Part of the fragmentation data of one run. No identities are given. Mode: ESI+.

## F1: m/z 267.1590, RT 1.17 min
ions <- data.frame(Mz = c(99.0786, 99.1135, 109.0975, 125.0800, 127.0974, 129.8722, 167.0337, 172.9935, 185.1049, 191.1036, 219.2100, 228.2005, 249.1131, 249.1759, 267.1560),
  height = c(16, 19, 13, 23, 7, 5, 22, 17, 10, 15, 15, 18, 13, 15, 100))

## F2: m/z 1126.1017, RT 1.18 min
ions <- data.frame(Mz = c(146.0611, 159.0912, 170.0592, 173.9878, 188.0705, 205.0307, 205.0969, 206.1007, 241.1281, 300.9285, 549.0193, 633.0298, 634.8570, 655.9606, 677.9730, 693.0076, 713.9970, 727.8912, 795.8862, 914.0595, 922.0054, 922.0693, 923.0128, 924.0067, 1097.7477),
  height = c(6, 3, 4, 3, 55, 3, 100, 11, 4, 4, 3, 3, 3, 2, 3, 3, 2, 7, 5, 2, 42, 7, 8, 4, 3))

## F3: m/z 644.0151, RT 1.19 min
ions <- data.frame(Mz = c(265.0679, 269.0321, 283.0311, 283.0861, 298.8175, 310.8753, 339.0228, 359.1287, 365.1520, 387.1158, 389.0849, 443.1125, 472.2666, 498.8748, 552.9065),
  height = c(77, 17, 74, 45, 77, 75, 78, 58, 75, 78, 62, 100, 37, 49, 58))

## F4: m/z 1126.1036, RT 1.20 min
ions <- data.frame(Mz = c(188.0695, 189.0752, 191.0723, 205.0951, 206.0969, 207.1115, 433.9492, 501.1668, 552.8638, 597.0570, 646.0590, 677.9767, 789.9829, 922.0231, 923.0176, 943.9641),
  height = c(59, 7, 3, 100, 12, 3, 2, 3, 2, 3, 2, 5, 4, 17, 5, 2))

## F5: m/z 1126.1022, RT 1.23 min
ions <- data.frame(Mz = c(145.0836, 146.0589, 188.0690, 189.0698, 205.0961, 206.0999, 207.0620, 209.0732, 229.9164, 289.9461, 371.1711, 421.2239, 431.0315, 463.9445, 565.9485, 679.0034, 710.0748, 789.9883, 873.0670, 922.0140, 923.0225, 923.9919, 944.0043, 944.9985, 952.8989),
  height = c(2, 3, 84, 2, 100, 15, 5, 3, 4, 3, 4, 3, 2, 2, 4, 3, 3, 4, 2, 32, 10, 2, 3, 2, 2))

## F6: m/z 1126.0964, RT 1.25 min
ions <- data.frame(Mz = c(144.0782, 170.0585, 188.0693, 189.0693, 205.0627, 205.0961, 206.1007, 323.0917, 350.0862, 453.9553, 480.8627, 545.9453, 675.9669, 677.9774, 765.1943, 789.9976, 790.9861, 879.6953, 902.0034, 922.0165, 923.0092, 944.0018, 944.9624, 1054.9675),
  height = c(5, 4, 55, 5, 2, 100, 16, 2, 5, 3, 5, 2, 4, 12, 3, 5, 3, 3, 2, 42, 17, 5, 2, 2))

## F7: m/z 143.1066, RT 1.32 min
ions <- data.frame(Mz = c(97.1023, 97.9675, 107.0870, 121.0240, 125.0619, 125.1012),
  height = c(68, 73, 100, 88, 76, 79))

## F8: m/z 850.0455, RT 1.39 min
ions <- data.frame(Mz = c(215.9664, 232.9210, 237.9521, 246.9194, 256.9698, 299.9277, 315.9313, 317.9342, 320.9098, 339.9389, 359.9366, 363.9252, 369.1351, 383.9436, 396.9263, 410.9885, 431.9419, 440.0082, 441.9948, 451.9541, 505.1616, 523.9640, 544.9414, 545.9720, 549.9397, 563.9586, 583.9711, 655.9932, 675.9814, 676.9702, 687.7365, 693.9883, 808.0021, 808.1520, 809.0045, 850.0502),
  height = c(3, 5, 4, 4, 5, 4, 3, 3, 3, 6, 6, 4, 4, 4, 4, 4, 4, 4, 4, 3, 3, 4, 4, 3, 5, 6, 5, 9, 16, 3, 4, 4, 100, 3, 22, 27))

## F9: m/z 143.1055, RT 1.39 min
ions <- data.frame(Mz = c(84.9579, 97.0992, 107.0827, 125.0980, 141.1838, 143.1090),
  height = c(27, 35, 27, 46, 8, 100))

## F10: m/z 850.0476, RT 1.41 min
ions <- data.frame(Mz = c(227.9419, 230.9250, 232.1386, 232.9489, 245.9334, 247.9276, 254.9697, 276.9722, 277.9332, 277.9490, 299.9257, 320.9212, 324.9377, 328.9737, 358.9364, 382.8175, 385.9506, 451.9534, 523.9468, 543.9790, 563.9644, 564.9635, 583.9703, 601.1106, 655.9996, 675.9738, 676.9693, 677.0105, 677.9803, 694.0074, 695.9880, 701.8231, 764.9678, 808.0002, 808.9998, 850.0545),
  height = c(3, 3, 3, 3, 4, 3, 3, 6, 3, 3, 9, 3, 5, 7, 3, 4, 5, 3, 8, 6, 6, 3, 5, 3, 6, 23, 6, 8, 5, 4, 3, 3, 4, 100, 30, 35))

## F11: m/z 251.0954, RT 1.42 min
ions <- data.frame(Mz = c(117.9974, 221.1077, 227.0855, 227.9711, 233.1935, 245.1060, 245.9733, 249.1414, 251.0975),
  height = c(11, 4, 14, 5, 14, 10, 5, 10, 100))

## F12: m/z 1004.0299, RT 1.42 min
ions <- data.frame(Mz = c(204.0593, 227.0911, 241.1008, 267.0744, 284.1104, 338.0115, 661.8051, 695.1224, 729.2208, 775.5995, 869.1189, 906.0812, 921.9994, 923.0444, 936.6329, 943.4269, 943.9964, 945.0012, 945.9921, 970.3312),
  height = c(14, 14, 15, 23, 9, 7, 10, 11, 8, 13, 20, 9, 13, 10, 4, 6, 100, 42, 10, 8))

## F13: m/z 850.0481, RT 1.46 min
ions <- data.frame(Mz = c(161.0320, 175.9878, 181.0851, 184.1048, 226.1151, 227.9239, 233.0831, 249.0676, 309.9691, 317.9470, 327.9807, 329.9766, 354.8795, 369.0010, 408.1147, 411.9418, 430.1415, 431.9576, 432.0394, 433.9722, 439.9894, 443.0588, 450.9356, 471.9688, 516.9912, 523.9538, 543.9633, 561.9611, 583.9741, 635.9681, 675.9810, 693.9777, 807.9984, 808.9993, 810.0058, 850.0444),
  height = c(4, 3, 3, 4, 3, 3, 3, 3, 3, 3, 3, 3, 3, 4, 3, 3, 4, 3, 3, 3, 3, 3, 3, 5, 5, 4, 4, 4, 5, 3, 12, 3, 100, 27, 5, 43))

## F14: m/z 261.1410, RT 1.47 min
ions <- data.frame(Mz = c(132.0994, 178.9449, 187.8039, 188.9831, 198.1167, 207.1394, 209.1164, 209.1540, 225.1511, 238.1115, 243.2338, 244.1227, 261.1428),
  height = c(22, 11, 3, 10, 7, 8, 11, 13, 10, 10, 10, 21, 100))

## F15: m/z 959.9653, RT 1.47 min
ions <- data.frame(Mz = c(337.1016, 339.9525, 360.9519, 417.0198, 419.8925, 442.9270, 479.7411, 526.9291, 546.8266, 559.9494, 665.3074, 669.8920, 700.5578, 713.9468, 736.1299, 790.0021, 801.0674, 802.0258, 820.0180, 825.9888, 957.9847, 959.9575),
  height = c(22, 25, 8, 21, 13, 4, 17, 14, 12, 11, 15, 15, 15, 31, 7, 11, 20, 6, 4, 14, 100, 50))

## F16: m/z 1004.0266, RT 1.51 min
ions <- data.frame(Mz = c(216.2461, 273.0859, 369.1102, 398.1492, 425.1867, 452.8002, 470.9815, 478.1708, 497.1569, 501.1689, 580.0774, 595.1202, 661.8366, 760.6851, 847.7086, 856.0021, 889.1886, 921.9775, 943.9918, 945.0059, 977.9253, 980.9543),
  height = c(7, 34, 5, 25, 20, 8, 19, 11, 12, 13, 14, 11, 11, 13, 17, 14, 11, 13, 100, 48, 7, 10))

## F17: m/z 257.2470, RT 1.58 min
ions <- data.frame(Mz = c(117.0893, 169.1480, 187.1687, 195.0983, 198.0689, 216.2006, 219.2209, 221.2199, 229.2162, 231.0244, 257.2445),
  height = c(11, 17, 9, 8, 10, 14, 8, 16, 12, 10, 100))

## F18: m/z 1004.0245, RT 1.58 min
ions <- data.frame(Mz = c(257.1294, 310.7281, 499.1247, 615.0826, 653.2369, 710.4528, 728.8715, 749.6089, 750.4497, 780.2811, 789.9719, 849.2962, 876.9377, 928.4201, 943.7375, 943.9925, 945.0051, 945.9997),
  height = c(13, 5, 5, 5, 14, 9, 13, 7, 9, 7, 8, 9, 6, 11, 13, 100, 47, 15))

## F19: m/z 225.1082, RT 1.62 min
ions <- data.frame(Mz = c(95.0471, 100.1104, 120.0871, 131.9756, 149.1279, 154.8763, 154.9870, 177.9599, 191.0570, 207.0492, 208.1372, 225.1050),
  height = c(8, 11, 8, 22, 7, 7, 8, 7, 10, 4, 17, 100))

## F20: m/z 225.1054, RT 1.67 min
ions <- data.frame(Mz = c(95.0861, 111.0880, 123.1165, 131.9753, 149.0992, 158.9618, 162.0744, 177.0591, 182.1082, 194.0714, 207.0931, 207.1563, 208.1089),
  height = c(67, 100, 49, 69, 89, 52, 71, 50, 63, 44, 88, 61, 32))

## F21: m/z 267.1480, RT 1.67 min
ions <- data.frame(Mz = c(113.0576, 151.0700, 166.9864, 182.0214, 191.1712, 192.9595, 208.1388, 237.2146, 245.0155, 250.0825),
  height = c(93, 20, 100, 85, 98, 87, 49, 48, 52, 75))

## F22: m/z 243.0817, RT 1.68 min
ions <- data.frame(Mz = c(127.0984, 155.0700, 185.0747, 191.1318, 193.0356, 207.1298, 209.1801, 214.0603, 214.1376, 214.2462, 216.9726, 226.1093),
  height = c(83, 83, 100, 87, 99, 61, 46, 32, 25, 24, 57, 69))

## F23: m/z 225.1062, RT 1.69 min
ions <- data.frame(Mz = c(99.0378, 109.0961, 113.9582, 143.1026, 159.9566, 160.9417, 161.1293, 177.9611, 206.0010, 207.0891, 208.0991),
  height = c(40, 100, 64, 80, 24, 38, 87, 43, 46, 86, 75))

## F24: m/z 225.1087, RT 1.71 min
ions <- data.frame(Mz = c(114.9622, 117.9626, 140.0407, 159.9611, 160.9796, 183.0959, 189.0795, 209.0866, 209.1422, 209.1830),
  height = c(100, 57, 86, 48, 51, 33, 49, 46, 35, 94))

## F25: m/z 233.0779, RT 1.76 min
ions <- data.frame(Mz = c(123.0315, 207.2039, 209.9543, 213.7803, 216.1183, 233.0754),
  height = c(15, 10, 15, 8, 13, 100))

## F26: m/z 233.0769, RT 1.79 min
ions <- data.frame(Mz = c(109.1007, 155.1054, 171.0307, 172.1138, 173.0920, 188.0961, 197.0520, 210.9892, 211.9794, 217.1032, 218.1477),
  height = c(47, 73, 49, 35, 65, 59, 100, 67, 52, 90, 51))

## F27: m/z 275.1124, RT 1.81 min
ions <- data.frame(Mz = c(116.0375, 159.0668, 162.0340, 187.0291, 187.1344, 217.0856, 228.8675, 229.2162, 230.1217, 241.1001, 257.2576),
  height = c(54, 89, 66, 45, 78, 72, 100, 81, 49, 38, 51))

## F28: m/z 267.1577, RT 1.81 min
ions <- data.frame(Mz = c(97.0639, 103.0361, 109.0989, 115.0420, 120.0834, 147.0498, 162.0963, 165.0620, 167.1761, 169.0804, 174.1320, 191.1816, 210.1958, 217.0568, 249.1123, 249.1533, 250.1072, 250.1499, 251.2099),
  height = c(42, 60, 46, 62, 56, 24, 92, 57, 49, 60, 66, 48, 41, 60, 100, 42, 92, 46, 60))

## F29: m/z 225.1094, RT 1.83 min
ions <- data.frame(Mz = c(85.1052, 141.9582, 149.0700, 159.9666, 167.0416, 183.0093, 196.0910, 207.0952, 207.1334),
  height = c(89, 100, 30, 14, 89, 41, 78, 78, 42))

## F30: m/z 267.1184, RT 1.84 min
ions <- data.frame(Mz = c(103.0348, 123.1152, 151.1201, 153.1350, 165.0965, 169.1064, 175.0710, 185.0892, 207.0961, 216.9113, 225.1080, 233.2220, 235.2147, 240.1085, 245.0464, 250.1602, 251.1751, 259.1230, 267.1219),
  height = c(16, 28, 35, 23, 32, 29, 20, 13, 17, 16, 9, 22, 26, 20, 23, 22, 33, 27, 100))

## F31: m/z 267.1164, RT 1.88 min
ions <- data.frame(Mz = c(97.1009, 118.1558, 147.0696, 159.0805, 161.1376, 163.1130, 167.1115, 184.1179, 187.8403, 209.0790, 209.1182, 221.1036, 225.1161, 232.0739, 233.2376, 235.9720, 243.0887, 249.1163, 250.1132, 265.1392),
  height = c(50, 13, 52, 38, 12, 44, 27, 31, 13, 49, 100, 38, 28, 47, 30, 50, 25, 50, 57, 20))

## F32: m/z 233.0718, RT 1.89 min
ions <- data.frame(Mz = c(191.0194, 196.0906, 233.0746),
  height = c(12, 10, 100))

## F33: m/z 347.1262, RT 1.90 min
ions <- data.frame(Mz = c(122.0397, 135.0655, 150.0596, 153.0491, 161.0023, 175.0653, 177.0464, 185.0775, 186.0808, 210.9819, 215.0639, 217.0489, 217.0866, 223.0674, 229.1125, 251.0910, 253.0670, 270.0590, 279.0479, 287.1052, 305.2318, 311.1262, 311.2042, 315.8090, 320.9940, 327.1315, 329.1722, 332.1864, 345.1453),
  height = c(21, 20, 23, 79, 35, 25, 22, 100, 27, 17, 17, 34, 18, 15, 22, 5, 17, 25, 14, 28, 14, 4, 24, 8, 18, 11, 17, 10, 16))

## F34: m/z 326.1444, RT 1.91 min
ions <- data.frame(Mz = c(116.0828, 124.0974, 156.0744, 162.0683, 235.1403, 252.0545, 253.1485, 262.1527, 265.0576, 265.1317, 265.1754, 267.0805, 267.2694, 268.9579, 280.1665, 281.1658, 281.1832, 282.1812, 282.9926, 283.2574, 285.2735, 302.8900, 303.1994, 303.2662, 308.1175, 308.1613, 309.1741, 311.1472, 311.3387, 314.0506, 324.1085, 324.1559),
  height = c(9, 10, 8, 12, 5, 17, 6, 9, 11, 11, 21, 10, 7, 4, 100, 12, 21, 7, 11, 14, 15, 8, 8, 7, 10, 19, 8, 6, 6, 7, 11, 6))

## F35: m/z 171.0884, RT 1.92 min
ions <- data.frame(Mz = c(111.0343, 171.0855),
  height = c(5, 100))

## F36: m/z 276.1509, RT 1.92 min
ions <- data.frame(Mz = c(116.0331, 153.9131, 159.0659, 159.0882, 162.0353, 175.1073, 181.0104, 188.0683, 205.1045, 230.0576, 230.1328, 231.1331, 232.1306, 241.0271, 257.1480, 257.2438, 265.7247, 274.1536),
  height = c(29, 15, 36, 21, 75, 32, 42, 32, 7, 31, 26, 22, 35, 29, 29, 100, 10, 21))

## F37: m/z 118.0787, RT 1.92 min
ions <- data.frame(Mz = c(90.9043, 118.0827),
  height = c(14, 100))

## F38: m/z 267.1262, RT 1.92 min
ions <- data.frame(Mz = c(91.0479, 98.1028, 149.0489, 151.0265, 166.0573, 167.0948, 177.2130, 180.0659, 185.0740, 207.0377, 207.1659, 227.1928, 229.9989, 232.2615, 248.1641, 249.0835, 249.2094, 250.1053, 264.0548, 264.1362),
  height = c(100, 70, 59, 80, 91, 97, 43, 33, 68, 66, 43, 87, 68, 22, 46, 47, 66, 33, 95, 42))

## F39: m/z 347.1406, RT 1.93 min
ions <- data.frame(Mz = c(114.0983, 163.0727, 171.1002, 185.0714, 186.0879, 187.0540, 200.0631, 209.1048, 211.0660, 215.0573, 239.1723, 271.0452, 281.8214, 303.0735, 328.1696, 329.0093),
  height = c(13, 4, 7, 100, 13, 5, 6, 5, 7, 5, 5, 3, 4, 5, 4, 6))

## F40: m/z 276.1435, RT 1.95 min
ions <- data.frame(Mz = c(88.0385, 116.0353, 162.0379, 170.0533, 188.0678, 219.0535, 223.1318, 229.9945, 230.1315, 233.1331, 253.0074, 257.2503, 276.1439),
  height = c(17, 34, 100, 9, 31, 9, 6, 10, 9, 6, 8, 26, 65))

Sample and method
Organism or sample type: Homo sapiens
MS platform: maXis
Preparation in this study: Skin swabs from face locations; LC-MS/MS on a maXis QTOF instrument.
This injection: material: facial skin swab; treatment: no cleanser (washout, water only); time: end of washout, week 4
Study: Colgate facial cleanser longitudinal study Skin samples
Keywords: Facial cleanser, skin, temporal
